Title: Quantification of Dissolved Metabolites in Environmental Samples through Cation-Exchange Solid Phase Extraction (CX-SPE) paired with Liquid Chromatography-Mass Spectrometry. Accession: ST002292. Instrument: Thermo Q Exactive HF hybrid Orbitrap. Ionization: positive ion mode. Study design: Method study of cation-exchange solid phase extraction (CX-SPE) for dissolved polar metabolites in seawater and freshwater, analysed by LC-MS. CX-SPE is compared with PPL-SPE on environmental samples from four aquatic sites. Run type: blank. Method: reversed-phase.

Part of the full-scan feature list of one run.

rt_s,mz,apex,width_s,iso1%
408,188.564,5.6e5,5,-
412,225.196,5.8e5,9,17
413,123.041,1.1e6,216,-
414,298.157,7.8e5,3,24
414,211.133,7.0e5,3,11
414,188.564,4.9e5,9,-
419,111.021,4.2e5,6,-
420,102.533,4.0e5,22,-
420,154.990,2.7e6,629,-
421,192.138,6.5e5,3,14
422,213.149,4.3e5,3,13
424,298.157,6.6e5,3,30
425,185.154,2.1e6,3,10
426,188.564,3.9e5,5,-
429,302.116,1.7e6,3,15
429,257.058,1.1e6,3,12
429,274.084,1.0e6,3,12
433,158.154,6.0e6,4,9
436,151.035,5.6e5,8,-
438,111.021,4.5e5,3,-
439,97.992,5.9e6,620,-
448,188.564,4.2e5,23,-
450,111.021,4.0e5,11,-
450,188.564,4.1e5,2,-
451,123.041,1.1e6,347,13
456,172.170,8.1e5,3,12
459,111.021,4.2e5,5,-
460,172.038,4.8e5,493,-
460,246.243,4.3e5,22,-
463,188.062,1.4e7,4,18
463,278.027,1.8e6,4,11
463,315.096,1.7e6,3,13
463,339.069,1.0e6,4,15
463,167.549,8.1e5,3,16
463,330.059,7.4e5,3,13
463,189.060,7.2e5,3,16
463,118.065,8.6e6,410,8
463,208.575,3.1e6,4,20
463,274.090,2.9e6,3,23
463,319.054,1.4e6,3,11
463,95.050,1.0e6,5,-
463,180.073,9.9e5,3,11
463,196.048,9.0e5,4,17
463,371.086,8.1e5,3,15
463,343.091,7.5e5,3,13
463,176.554,4.3e5,4,-
464,149.023,6.4e5,3,-
468,149.023,7.3e5,4,-
470,276.015,9.1e5,12,14
471,151.035,5.7e5,102,-
471,149.023,8.0e5,4,-
474,147.031,2.6e6,459,-
476,102.014,1.3e6,115,-
477,149.023,8.2e5,5,-
477,226.180,9.3e5,6,14
477,244.191,8.4e5,6,14
480,149.023,1.7e6,5,7
481,177.055,7.7e5,6,9
481,223.097,5.6e5,7,13
481,167.013,1.1e7,673,-
481,171.035,9.4e6,520,-
481,188.564,5.0e5,14,-
486,188.564,4.2e5,11,-
487,149.023,9.1e5,3,-
487,283.142,4.6e5,61,-
490,111.021,4.2e5,14,-
491,149.023,9.5e5,5,-
491,182.136,5.8e5,79,-
494,95.050,4.8e5,21,-
495,225.196,6.5e6,24,-
497,226.200,8.6e5,23,-
498,149.023,7.5e5,1,-
500,188.564,4.4e5,10,-
502,149.023,7.3e5,3,-
506,273.254,5.0e5,8,17
507,168.016,5.9e5,645,-
507,228.196,3.5e6,8,12
507,149.023,6.2e5,2,-
508,111.021,4.0e5,8,-
509,149.023,6.4e5,3,-
510,149.023,5.9e5,2,-
512,172.170,7.1e5,3,10
513,276.015,1.2e6,7,-
514,149.023,6.4e5,4,-
515,111.021,4.0e5,4,-
518,149.023,6.1e5,2,-
520,149.023,6.2e5,2,-
523,149.023,5.6e5,3,-
525,95.050,4.1e5,27,-
525,333.264,6.3e5,3,21
526,195.102,1.2e6,4,12
526,149.023,5.9e5,2,-
526,167.070,4.3e5,4,13
528,149.023,5.6e5,3,-
530,274.274,8.4e5,7,16
532,149.023,5.8e5,3,-
537,149.023,5.5e5,6,-
538,314.185,5.1e5,3,31
539,149.023,5.6e5,1,-
540,199.030,1.4e7,543,-
